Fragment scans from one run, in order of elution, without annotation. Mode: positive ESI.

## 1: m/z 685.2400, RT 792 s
{"mass": [668.4418, 608.4255, 611.9830, 134.0090, 613.8879, 364.7852],
 "rel": [100, 54, 47, 46, 45, 42]}

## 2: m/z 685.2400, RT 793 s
{"mass": [668.4743, 667.3417, 625.3008, 429.0659, 611.3032, 599.3849, 600.0269, 548.9907, 353.0786, 600.7333, 459.1089, 609.2865, 653.5185, 351.2575, 627.2565, 626.4390, 367.1694, 430.1318, 650.3659, 652.7356, 371.1904, 639.2031],
 "rel": [100, 82, 35, 17, 13, 13, 10, 10, 10, 9, 9, 8, 8, 8, 8, 8, 8, 8, 7, 7, 7, 7]}

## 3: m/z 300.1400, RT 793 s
{"mass": [283.2143, 282.1765, 240.1624, 168.1329, 236.0774, 167.0337, 265.1902, 256.0673, 214.8625, 241.2247, 197.0149, 212.1947, 180.0974, 257.1494, 264.1778, 165.1614, 179.1658, 227.0950, 182.9754, 181.1268, 273.2874, 259.1261],
 "rel": [100, 58, 17, 16, 10, 9, 8, 7, 7, 7, 7, 6, 6, 6, 6, 6, 5, 5, 5, 4, 3, 3]}

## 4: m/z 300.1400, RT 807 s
{"mass": [283.1261, 282.2279, 240.1106, 257.0213, 200.0666, 240.9788, 205.0787, 253.2539, 212.2616, 197.1006, 137.1812, 208.0942, 190.9266, 254.2693, 270.8054, 223.2026, 127.9139, 279.9101, 135.8408, 181.0634, 258.1656, 167.1133],
 "rel": [100, 57, 50, 24, 22, 15, 12, 12, 11, 11, 11, 10, 9, 6, 6, 5, 5, 5, 5, 5, 4, 4]}

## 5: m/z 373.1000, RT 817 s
{"mass": [357.0672, 287.0066, 268.9959, 285.0093, 286.0096, 266.9985, 267.9995, 283.0478, 301.0594, 341.0326, 270.9734, 149.0447, 151.0416, 194.1469, 220.0004, 230.2780, 151.9058, 133.0624],
 "rel": [100, 84, 49, 24, 14, 11, 11, 9, 5, 4, 3, 3, 3, 2, 2, 2, 2, 2]}

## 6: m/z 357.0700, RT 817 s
{"mass": [357.0674, 287.0067, 268.9959, 286.0098, 285.0096, 267.9991, 266.9989, 341.0372, 270.9744, 91.0573, 160.9732, 279.3176, 298.2531],
 "rel": [100, 50, 28, 21, 18, 13, 11, 3, 2, 1, 1, 1, 1]}

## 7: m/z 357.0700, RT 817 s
{"mass": [268.9920, 287.0693, 268.0765, 267.0662, 340.8846, 270.9971, 285.9727, 284.9874, 338.9674, 269.9766, 209.1385, 311.2321, 283.2359, 225.0444, 321.3948, 247.2219, 296.8562, 325.2228, 180.9458, 265.2395, 168.1533, 245.1836],
 "rel": [100, 50, 31, 23, 18, 11, 9, 8, 6, 5, 5, 3, 3, 3, 3, 3, 3, 3, 2, 2, 2, 2]}

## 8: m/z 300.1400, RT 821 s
{"mass": [283.1024, 282.1872, 211.1342, 265.0819, 240.1330, 272.1846, 114.9769, 123.1082, 214.9709, 127.0163, 105.9641, 242.2317, 180.2278, 83.0116, 255.0826, 101.0330, 137.1129, 185.9241, 99.0367, 149.0195, 221.1983, 126.0648],
 "rel": [100, 38, 17, 13, 12, 12, 7, 7, 6, 6, 6, 5, 5, 5, 4, 4, 4, 4, 4, 4, 4, 4]}

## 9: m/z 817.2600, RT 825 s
{"mass": [282.9095, 535.3708, 557.3521, 575.2862, 799.4746, 576.2752, 264.9944, 800.6109, 798.5671, 547.2064, 757.2574, 732.1347, 202.9173, 565.1375, 774.1001, 744.4182, 219.1338, 681.0671],
 "rel": [100, 36, 33, 9, 9, 4, 3, 3, 2, 2, 2, 2, 2, 1, 1, 1, 1, 1]}

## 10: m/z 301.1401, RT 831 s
{"mass": [240.2371, 283.2155, 168.9846, 241.1139, 225.2162, 243.1675, 188.9448, 256.9631, 255.1909, 284.1880, 260.0837, 245.1674, 273.3355, 181.2132, 163.0375, 171.1833, 227.8580, 227.1479, 210.1959, 139.1379, 123.0279, 175.0790],
 "rel": [100, 29, 9, 9, 6, 6, 6, 6, 5, 4, 4, 3, 3, 3, 3, 3, 2, 2, 2, 2, 2, 2]}

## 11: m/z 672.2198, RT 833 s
{"mass": [237.0793, 355.0696, 163.0604, 327.0928, 281.0510, 311.0977, 221.0842, 299.0614, 415.0364, 149.0448, 400.9840, 285.0095, 181.0710, 239.0950, 297.0457, 225.0429, 266.9989, 341.0171, 147.0655, 359.0281, 253.0740, 418.9942],
 "rel": [100, 62, 32, 25, 24, 23, 19, 16, 12, 11, 11, 7, 6, 6, 5, 4, 4, 4, 3, 3, 3, 3]}

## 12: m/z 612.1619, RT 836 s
{"mass": [355.0696, 281.0510, 223.0636, 299.0615, 225.0427, 297.0820, 285.0096, 266.9985, 207.0322, 371.1009, 357.1456, 221.0839, 339.0352],
 "rel": [100, 73, 55, 45, 14, 9, 9, 6, 6, 2, 2, 1, 1]}

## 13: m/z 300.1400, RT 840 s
{"mass": [283.1666, 282.1516, 255.1496, 240.2597, 105.9939, 168.0658, 143.1163, 258.2847, 156.9854, 208.0951, 184.1950, 156.1472, 198.9972, 206.8108, 259.0934, 254.1511, 114.0176, 168.8245, 171.0709, 182.0836, 227.0010, 209.2046],
 "rel": [100, 70, 32, 24, 21, 18, 18, 17, 15, 12, 12, 11, 11, 10, 10, 9, 8, 7, 7, 6, 6, 6]}

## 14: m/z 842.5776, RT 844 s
{"mass": [832.6633, 799.4467, 824.0460, 785.7999, 757.9759, 407.2540, 722.4445, 706.9600, 697.3907, 764.6004, 475.2686, 724.0469, 825.3839, 293.9344, 306.1841, 714.7385, 210.2616, 542.4231, 699.6969, 654.1137, 795.8168, 513.1680],
 "rel": [100, 57, 52, 48, 35, 30, 25, 24, 24, 20, 20, 16, 14, 13, 13, 12, 12, 12, 11, 9, 9, 7]}

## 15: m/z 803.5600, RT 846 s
{"mass": [219.0989, 220.0892, 786.2146, 221.0776, 730.3895, 203.0535, 204.0476, 784.7704, 729.4204, 505.1829, 560.4431, 562.2897, 674.1965, 561.3532, 783.9083, 506.0633, 449.0484, 673.2932],
 "rel": [100, 78, 42, 19, 8, 7, 5, 4, 4, 2, 2, 2, 2, 2, 2, 1, 1, 1]}

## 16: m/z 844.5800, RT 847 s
{"mass": [502.4336, 827.1777, 520.4261, 785.4683, 264.2205, 788.2914, 759.6697, 840.3414, 812.3571, 626.3686, 825.9457, 781.0814, 584.4110, 808.3698, 682.4341, 760.2747, 672.9438, 515.6537, 184.0520, 663.2340, 709.0058, 594.9472],
 "rel": [100, 98, 76, 65, 64, 61, 57, 41, 38, 33, 31, 29, 27, 24, 24, 24, 23, 21, 20, 20, 19, 19]}

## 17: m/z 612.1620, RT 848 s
{"mass": [355.0698, 223.0636, 281.0511, 299.0614, 225.0428, 297.0820, 285.0096, 207.0320, 266.9995, 221.0834, 371.1027, 149.0447, 475.0002, 341.0162, 209.0124, 246.1835, 286.8010, 191.1544, 173.8123, 590.1293, 232.8824, 260.8153],
 "rel": [100, 78, 71, 46, 21, 9, 9, 9, 6, 3, 2, 2, 2, 2, 1, 1, 1, 1, 1, 1, 1, 1]}

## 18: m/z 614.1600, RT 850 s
{"mass": [357.0674, 223.0636, 355.0702, 283.0478, 281.0510, 299.0605, 356.0695, 225.0591, 301.0590, 282.0510, 224.0636, 300.0618, 227.0399, 285.0062, 207.0335, 297.0811, 536.1526, 266.9998, 226.0421, 490.4498, 596.3993, 408.4680],
 "rel": [100, 90, 68, 55, 54, 41, 40, 38, 30, 27, 24, 19, 9, 8, 7, 7, 6, 5, 5, 5, 5, 5]}

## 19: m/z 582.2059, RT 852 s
{"mass": [533.0604, 237.0334, 532.4258, 371.0287, 311.0508, 385.1124, 355.0804],
 "rel": [100, 43, 12, 10, 6, 2, 2]}

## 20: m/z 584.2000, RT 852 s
{"mass": [237.0794, 239.0759, 238.0798, 313.0956, 311.0977, 312.0987, 163.0604],
 "rel": [100, 54, 32, 6, 5, 3, 2]}

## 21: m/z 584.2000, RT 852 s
{"mass": [535.0851, 237.0552, 239.0588, 534.2621, 238.0644, 373.0479, 313.0985, 311.0698, 371.0621, 372.1055, 312.1032, 533.0245, 387.1598],
 "rel": [100, 21, 15, 10, 9, 5, 3, 2, 2, 2, 1, 1, 1]}

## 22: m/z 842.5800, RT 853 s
{"mass": [757.4916, 758.1290, 608.6456, 825.4188, 407.4736, 824.4092, 657.5630, 748.5210, 778.5471, 783.3573, 698.4319, 466.5484, 688.4698, 683.8763, 379.1774, 271.6971, 737.3243, 240.1286, 284.1130, 798.5108, 647.5115, 763.1438],
 "rel": [100, 14, 10, 9, 8, 8, 6, 5, 4, 4, 4, 3, 3, 3, 3, 2, 2, 2, 2, 2, 1, 1]}

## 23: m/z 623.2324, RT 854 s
{"mass": [567.3925, 313.3519, 337.3031, 604.8561, 511.2855, 201.1568, 144.9894, 493.4116, 339.3806, 159.1672, 605.7632, 226.2708, 349.3561, 171.1035, 197.1163, 198.9837, 211.1010, 179.1812, 391.3057, 538.5875, 237.1989, 382.4203],
 "rel": [100, 58, 28, 17, 14, 13, 12, 12, 11, 10, 9, 9, 9, 8, 8, 8, 8, 7, 7, 7, 7, 7]}

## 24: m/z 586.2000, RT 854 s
{"mass": [239.0760, 237.0795, 238.0800, 240.0770, 241.0722, 313.0952, 315.0918, 311.0977, 312.0994, 163.0599, 314.0958, 165.0574],
 "rel": [100, 70, 43, 24, 16, 9, 3, 2, 2, 2, 2, 1]}

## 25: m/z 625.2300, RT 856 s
{"mass": [607.2155, 314.3555, 617.0692, 313.2530, 568.2806, 569.3702, 590.6310, 551.3558, 368.3872, 128.1084, 360.1782, 155.0396, 210.2499, 489.0898, 591.2873, 608.4393, 312.3535, 512.3522, 264.1891, 129.0742, 537.4659, 337.2564],
 "rel": [100, 62, 39, 38, 37, 33, 29, 29, 23, 23, 22, 22, 21, 19, 19, 17, 17, 16, 16, 15, 15, 15]}

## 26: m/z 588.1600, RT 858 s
{"mass": [539.0656, 538.3492, 239.0239, 241.0375, 240.0027, 238.0763, 537.2444, 315.0452, 237.0559, 375.0628, 377.0698, 314.1357, 313.2983, 242.0999, 376.1270],
 "rel": [100, 18, 13, 10, 9, 6, 4, 4, 3, 3, 3, 2, 2, 1, 1]}

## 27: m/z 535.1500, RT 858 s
{"mass": [237.0793, 239.0757, 313.0954, 311.0979, 238.0797, 312.0986, 225.0433, 163.0604, 221.0841, 241.0379, 227.0399, 223.0799, 343.0162, 223.0269, 207.0327, 361.0253, 357.0649, 149.0457, 226.0412, 209.0288, 165.0573, 181.0714],
 "rel": [100, 59, 39, 34, 31, 16, 15, 13, 10, 7, 6, 6, 6, 4, 4, 4, 4, 4, 3, 3, 3, 2]}

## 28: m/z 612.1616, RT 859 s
{"mass": [355.0701, 223.0638, 281.0512, 299.0619, 225.0430, 285.0105, 297.0834, 207.0335, 267.0004, 221.0830, 553.3649, 357.1461, 104.0558, 232.1402, 157.2021, 308.1462, 205.2322, 177.8477, 137.9414],
 "rel": [100, 80, 67, 47, 20, 8, 8, 7, 5, 4, 4, 3, 3, 2, 2, 2, 2, 2, 2]}

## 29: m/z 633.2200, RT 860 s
{"mass": [615.4620, 573.2162, 475.0226, 563.1241, 411.0122, 614.4827, 597.4489, 306.7979, 545.5121, 341.0083, 616.5253, 571.3558, 548.7690, 337.1505, 236.9760, 514.3412, 577.3033, 559.2993, 175.1199, 557.5129, 570.3845, 413.1617],
 "rel": [100, 57, 55, 50, 39, 36, 33, 31, 25, 21, 19, 16, 15, 14, 13, 12, 12, 11, 11, 11, 10, 10]}

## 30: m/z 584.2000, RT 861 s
{"mass": [237.0793, 239.0757, 238.0796, 313.0952, 311.0975, 312.0979, 163.0607, 357.0674],
 "rel": [100, 54, 32, 6, 5, 3, 2, 1]}

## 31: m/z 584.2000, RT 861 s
{"mass": [535.0035, 237.0259, 239.0257, 238.0108, 373.0728, 313.1173, 533.3188, 311.0742, 371.0137, 312.0863, 372.1120],
 "rel": [100, 19, 11, 7, 5, 2, 2, 2, 2, 1, 1]}

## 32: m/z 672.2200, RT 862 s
{"mass": [237.0793, 355.0697, 327.0929, 163.0604, 281.0510, 253.0741, 221.0842, 311.0976, 429.0879, 299.0615, 415.0369, 341.0169, 149.0448, 401.1120, 400.9840, 239.0947, 612.4354, 181.0709, 359.0284, 489.0560, 285.0093, 613.4410],
 "rel": [100, 74, 51, 21, 16, 13, 13, 12, 12, 11, 10, 7, 6, 5, 5, 4, 4, 4, 3, 3, 3, 3]}

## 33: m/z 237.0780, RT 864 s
{"mass": [104.0579, 219.2285, 179.2244, 207.1186, 124.9983, 182.0951, 179.9174, 163.1183],
 "rel": [100, 75, 20, 14, 13, 11, 6, 6]}

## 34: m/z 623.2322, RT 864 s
{"mass": [313.2720, 567.2377, 367.2905, 293.2220, 239.1284, 157.1537, 142.9912, 185.1517, 197.1404, 210.9419, 311.1707, 171.0987, 199.1740, 147.0321, 159.0730, 201.1284, 181.0162, 549.2548, 518.1591, 235.1564, 169.0441, 183.1386],
 "rel": [100, 41, 24, 23, 22, 18, 14, 13, 12, 12, 11, 11, 10, 9, 9, 9, 9, 8, 8, 8, 8, 8]}

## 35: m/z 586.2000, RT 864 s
{"mass": [239.0756, 237.0793, 238.0797, 240.0770, 241.0724, 313.0956, 315.0894, 314.0953, 295.9406, 312.0984, 536.1417, 497.5528, 299.2014, 163.0597, 454.1921, 97.9391, 511.2264, 294.7214, 116.9846, 157.9773, 179.9308],
 "rel": [100, 69, 44, 24, 15, 7, 3, 3, 2, 2, 1, 1, 1, 1, 1, 1, 1, 1, 1, 1, 1]}

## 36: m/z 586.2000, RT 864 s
{"mass": [537.1318, 239.0893, 536.2714, 237.0937, 238.0763, 240.0866, 241.1077, 373.1784, 375.1537, 535.0585, 313.1952, 315.2342, 374.2558, 359.0649, 389.1876, 314.1618],
 "rel": [100, 17, 14, 10, 8, 5, 4, 3, 3, 3, 2, 2, 2, 1, 1, 1]}

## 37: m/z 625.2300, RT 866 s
{"mass": [313.2823, 314.3020, 368.3029, 607.8123, 131.0141, 367.2922, 211.1341, 238.9916, 173.1102, 158.9764, 298.2417, 606.4646, 540.2324, 567.2709, 590.1020, 181.1465, 295.2301, 489.9481, 197.0533, 226.1810, 200.2111, 147.1572],
 "rel": [100, 76, 41, 39, 28, 28, 21, 21, 20, 20, 18, 17, 16, 16, 15, 14, 14, 13, 13, 13, 13, 12]}

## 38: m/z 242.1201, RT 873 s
{"mass": [182.0779, 224.2081, 225.1918, 184.0535, 183.0745, 200.2478, 196.1021, 144.1356, 206.1744, 122.9717, 223.1786, 200.8604, 122.1401, 81.1148, 127.0495, 154.0696, 163.0525, 169.1789, 167.9955, 198.1330, 137.1120, 135.0780],
 "rel": [100, 77, 52, 38, 36, 26, 23, 14, 12, 12, 11, 11, 10, 9, 9, 9, 9, 8, 7, 6, 6, 5]}

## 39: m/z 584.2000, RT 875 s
{"mass": [237.0793, 239.0758, 238.0799, 313.0952, 311.0974, 312.0988, 163.0603, 357.0644],
 "rel": [100, 52, 32, 7, 5, 2, 2, 1]}

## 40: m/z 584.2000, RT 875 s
{"mass": [534.9884, 237.0053, 238.9972, 238.0116, 373.0922, 371.0467, 533.4014, 313.0279, 535.5910, 372.1266, 311.0987, 567.3827],
 "rel": [100, 20, 13, 7, 5, 3, 3, 3, 2, 2, 1, 1]}

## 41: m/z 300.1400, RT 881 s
{"mass": [283.1563, 282.2644, 258.1605, 259.1112, 170.1755, 164.1424, 152.0589, 197.0855, 268.1986, 240.1382, 123.9661, 110.9047, 245.2849, 94.1158, 164.9724, 223.0457, 227.2087, 253.9450, 238.8548, 248.8223, 167.9726, 226.1471],
 "rel": [100, 82, 25, 22, 18, 16, 15, 12, 12, 11, 11, 8, 7, 7, 6, 5, 5, 5, 5, 4, 4, 4]}

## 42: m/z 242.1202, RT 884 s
{"mass": [224.1328, 182.0310, 225.1257, 183.0242, 199.9970, 184.1476, 196.1931, 155.0693, 169.1000, 109.0619, 138.1048, 205.9866, 137.0643, 82.0237, 198.0688, 139.0985, 99.1027, 151.0157, 171.0858, 60.0781, 214.0152, 194.2336],
 "rel": [100, 79, 70, 40, 37, 31, 28, 25, 19, 17, 16, 14, 13, 12, 12, 12, 11, 11, 10, 9, 9, 8]}

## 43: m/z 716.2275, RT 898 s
{"mass": [355.0698, 237.0794, 341.0175, 359.0285, 281.0511, 285.0095, 429.0886, 299.0616, 223.0636, 266.9991, 149.0448, 225.0425, 371.1008, 221.0850, 207.0320, 163.0603, 147.0657, 324.9868, 311.1009, 297.0826, 415.0375, 239.0958],
 "rel": [100, 68, 47, 31, 27, 24, 17, 17, 14, 13, 10, 9, 6, 5, 3, 3, 3, 2, 2, 2, 2, 1]}

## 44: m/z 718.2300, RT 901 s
{"mass": [357.0673, 355.0701, 237.0793, 356.0705, 343.0157, 341.0172, 239.0768, 361.0264, 285.0096, 359.0286, 342.0177, 283.0489, 238.0802, 223.0644, 281.0508, 299.0631, 225.0428, 431.0878, 149.0448, 266.9996, 360.0319, 286.0104],
 "rel": [100, 92, 89, 54, 44, 41, 33, 32, 30, 27, 27, 27, 25, 25, 25, 23, 18, 17, 17, 15, 15, 14]}

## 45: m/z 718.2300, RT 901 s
{"mass": [668.9798, 431.0752, 683.1084, 429.0634, 430.0648, 447.0980, 357.0618, 445.1299, 355.0895, 373.1326, 371.1143, 446.1138, 653.1906, 356.0687, 372.0802, 667.1673, 281.1371, 297.0852, 521.0671, 223.0484, 652.2747, 299.1295],
 "rel": [100, 71, 55, 40, 28, 28, 15, 13, 13, 12, 11, 11, 9, 6, 6, 6, 4, 4, 4, 3, 3, 2]}

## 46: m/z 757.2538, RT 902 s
{"mass": [698.5129, 738.7183, 696.4033, 739.5925, 671.1755, 713.5336, 697.3464, 594.2462, 487.2913, 557.5895, 657.7143, 485.5750, 740.4477, 235.2568, 663.5865, 616.5206, 662.1787, 193.2243, 625.4577, 639.8031, 574.5024, 511.4146],
 "rel": [100, 41, 40, 37, 35, 31, 28, 25, 23, 21, 21, 17, 17, 17, 17, 16, 14, 14, 14, 12, 11, 11]}

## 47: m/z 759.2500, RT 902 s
{"mass": [740.8990, 184.0373, 700.2823, 671.4558, 727.2706, 431.9816, 580.0499, 741.7487, 281.0904, 480.2656, 525.4553, 399.1021, 575.5073, 701.1912, 710.3311, 673.9534, 698.2853, 286.3190, 495.0898, 503.3281, 617.2317, 479.1452],
 "rel": [100, 47, 37, 37, 27, 24, 23, 21, 20, 19, 19, 19, 18, 18, 17, 16, 16, 16, 14, 14, 13, 13]}

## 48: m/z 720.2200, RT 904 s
{"mass": [671.1572, 685.0616, 431.0173, 432.9951, 432.0573, 447.0441, 449.1487, 670.1300, 357.0124, 448.1726, 430.0346, 373.0248, 655.0402, 669.0559, 429.0696, 358.9810, 465.3262, 375.1030, 358.2129, 372.0543, 356.0261, 374.0984],
 "rel": [100, 80, 73, 48, 31, 26, 23, 18, 16, 15, 15, 13, 12, 11, 11, 9, 8, 7, 7, 7, 6, 6]}

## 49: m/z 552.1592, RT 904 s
{"mass": [440.2061, 237.0793, 439.2024, 281.0509, 384.1436, 299.0614, 415.0364, 496.2672, 383.1406, 149.0447, 221.0842, 341.0160, 147.0653, 326.9639, 495.2648, 328.0795, 163.0600, 503.1057, 327.0763, 133.0060, 112.0599, 178.0430],
 "rel": [100, 40, 39, 35, 24, 22, 21, 17, 14, 10, 5, 4, 4, 3, 3, 2, 2, 2, 2, 1, 1, 1]}

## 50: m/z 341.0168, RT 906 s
{"mass": [325.0078, 326.0179, 323.3440, 327.0735, 281.2337, 209.1653, 123.0554, 193.0464, 285.2968, 159.1088, 305.3160, 324.2293, 322.3481, 249.2181, 95.1117, 237.2766, 181.0336, 295.3544, 107.1430, 183.1350, 179.1681, 187.1988],
 "rel": [100, 50, 12, 9, 4, 4, 4, 4, 4, 3, 3, 3, 3, 2, 2, 2, 2, 2, 1, 1, 1, 1]}

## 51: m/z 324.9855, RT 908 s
{"mass": [307.2601, 265.2361, 109.1381, 289.2683, 211.1466, 213.0545, 267.2641, 167.1748, 283.2673, 137.0296, 225.2311, 237.2053, 291.2254, 153.0743, 251.2057, 151.1643, 280.3058, 293.2072, 269.2164, 229.2540, 264.0307, 123.0776],
 "rel": [100, 25, 18, 16, 15, 14, 14, 13, 11, 10, 9, 9, 8, 8, 7, 7, 6, 5, 5, 5, 5, 5]}

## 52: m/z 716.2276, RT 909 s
{"mass": [355.0695, 237.0792, 341.0173, 359.0282, 281.0511, 285.0095, 429.0879, 299.0614, 223.0637, 149.0447, 266.9985, 225.0423, 371.0992, 311.0997, 147.0650, 221.0861, 207.0330, 400.9893, 415.0344, 710.8386, 465.4878, 163.0596],
 "rel": [100, 61, 41, 31, 23, 21, 16, 15, 14, 12, 11, 8, 5, 4, 4, 3, 3, 2, 2, 2, 2, 2]}

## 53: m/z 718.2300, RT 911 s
{"mass": [431.1391, 669.1182, 683.2079, 429.0530, 447.0841, 430.0765, 668.4411, 373.1498, 357.0651, 372.2053, 446.0394, 445.1099, 355.0917, 653.1569, 371.0928, 667.3356, 521.2499, 356.0178, 341.1034, 299.1215, 297.0961, 682.2754],
 "rel": [100, 94, 64, 41, 37, 32, 24, 22, 18, 17, 17, 16, 15, 15, 13, 9, 9, 7, 7, 6, 5, 5]}

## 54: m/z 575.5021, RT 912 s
{"mass": [575.4954, 263.2424, 319.2552, 239.2179, 501.4516, 175.1277, 519.3812, 163.1982, 245.1954, 135.0493, 189.1561, 123.0734, 161.0425, 149.0966, 147.0822, 557.5969, 133.0656, 221.2261, 313.3321, 137.0948, 177.1125, 151.1067],
 "rel": [100, 76, 73, 42, 21, 17, 15, 15, 14, 12, 12, 12, 10, 10, 10, 9, 9, 9, 9, 9, 8, 8]}

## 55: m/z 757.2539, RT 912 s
{"mass": [697.4355, 739.8445, 698.5010, 708.2241, 632.5480, 355.1850, 569.2473, 720.8104, 722.3335, 625.5285, 683.5300, 307.1108, 433.3539, 457.3218, 325.1798, 710.5466, 403.2587, 669.7856, 572.4452, 291.1046, 738.9011, 700.1607],
 "rel": [100, 43, 39, 31, 27, 24, 20, 19, 19, 19, 16, 16, 16, 15, 14, 14, 14, 13, 13, 13, 13, 12]}

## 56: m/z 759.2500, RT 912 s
{"mass": [741.6215, 701.3967, 740.6797, 184.1793, 617.6284, 504.1561, 429.3943, 700.6123, 568.6718, 503.5549, 639.4564, 631.3384, 459.3584, 635.6393, 313.2953, 618.6334, 355.2228, 521.4536, 675.3583, 282.0938, 699.5124, 673.8505],
 "rel": [100, 62, 60, 56, 55, 54, 53, 52, 47, 41, 38, 38, 38, 37, 28, 26, 26, 24, 23, 23, 21, 20]}

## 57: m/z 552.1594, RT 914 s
{"mass": [281.0511, 299.0615, 415.0367, 149.0448, 503.1070, 341.0175, 221.0843, 147.0655, 359.0283, 344.9764, 326.9656, 237.0796, 163.0604, 167.0551, 239.0955, 429.0874, 297.0475],
 "rel": [100, 65, 54, 27, 17, 13, 10, 9, 9, 7, 6, 4, 3, 3, 3, 2, 1]}

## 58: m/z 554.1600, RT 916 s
{"mass": [417.0345, 283.0480, 281.0509, 301.0587, 299.0617, 149.0448, 505.1048, 282.0516, 300.0616, 416.0370, 343.0152, 147.0655, 415.0354, 361.0266, 151.0416, 221.0844, 346.9744, 341.0184, 328.9602, 342.0193, 163.0608, 167.0554],
 "rel": [100, 88, 81, 65, 53, 43, 35, 34, 25, 15, 15, 13, 12, 11, 11, 10, 8, 8, 7, 6, 6, 5]}

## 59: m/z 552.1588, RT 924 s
{"mass": [281.0510, 299.0614, 415.0363, 149.0447, 503.1071, 341.0174, 221.0841, 359.0276, 147.0654, 344.9766, 237.0791, 326.9659, 167.0559, 163.0614, 239.0927, 281.1201, 279.1238, 95.0852, 521.9324, 253.2887, 282.7648, 396.3245],
 "rel": [100, 68, 58, 33, 16, 14, 10, 9, 8, 6, 6, 4, 4, 4, 3, 3, 2, 1, 1, 1, 1, 1]}

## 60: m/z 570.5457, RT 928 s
{"mass": [272.1916, 225.0997, 254.1913, 328.2544, 553.3552, 496.4219, 135.0126, 371.1839, 271.2055, 552.3260, 149.0995, 207.1384, 136.9831, 121.0577, 163.1301, 151.1104, 123.0488, 158.0490, 514.4208, 172.0586, 153.1358, 283.2429],
 "rel": [100, 45, 21, 19, 18, 14, 10, 6, 6, 5, 5, 5, 5, 4, 4, 3, 3, 3, 3, 3, 3, 2]}

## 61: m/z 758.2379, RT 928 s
{"mass": [184.0733, 297.0457, 149.0448, 355.0700, 415.0386, 460.9508, 341.0175, 281.0514, 221.0839, 359.0297, 185.0773, 475.0014, 299.0616, 225.0432, 147.0656, 186.0776, 285.0084, 371.0629, 344.9750, 429.0860, 163.0603, 239.0940],
 "rel": [100, 29, 19, 18, 15, 15, 15, 13, 11, 10, 10, 9, 8, 6, 6, 6, 5, 5, 5, 4, 4, 4]}

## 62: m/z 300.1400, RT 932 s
{"mass": [283.1263, 282.1888, 240.2048, 112.0069, 283.7428, 127.0930, 124.9489, 265.2046, 255.2378, 241.0223, 212.2193, 168.0778, 223.0836, 272.0212, 111.0353, 199.0272, 214.9002, 236.0288, 242.0890, 205.1299, 197.0995, 254.2061],
 "rel": [100, 56, 21, 18, 15, 13, 13, 12, 11, 10, 10, 10, 9, 8, 8, 8, 7, 5, 5, 5, 5, 4]}

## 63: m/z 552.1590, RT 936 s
{"mass": [281.0511, 299.0616, 415.0368, 149.0448, 503.1073, 341.0177, 221.0843, 147.0656, 359.0284, 237.0793, 163.0604, 344.9766, 326.9656, 167.0554, 239.0953, 355.0699, 297.0455, 429.0878],
 "rel": [100, 66, 55, 28, 17, 13, 10, 9, 9, 7, 6, 6, 6, 3, 3, 3, 2, 1]}

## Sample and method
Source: Homo sapiens
Mass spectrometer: LTQ Velos ETD
Study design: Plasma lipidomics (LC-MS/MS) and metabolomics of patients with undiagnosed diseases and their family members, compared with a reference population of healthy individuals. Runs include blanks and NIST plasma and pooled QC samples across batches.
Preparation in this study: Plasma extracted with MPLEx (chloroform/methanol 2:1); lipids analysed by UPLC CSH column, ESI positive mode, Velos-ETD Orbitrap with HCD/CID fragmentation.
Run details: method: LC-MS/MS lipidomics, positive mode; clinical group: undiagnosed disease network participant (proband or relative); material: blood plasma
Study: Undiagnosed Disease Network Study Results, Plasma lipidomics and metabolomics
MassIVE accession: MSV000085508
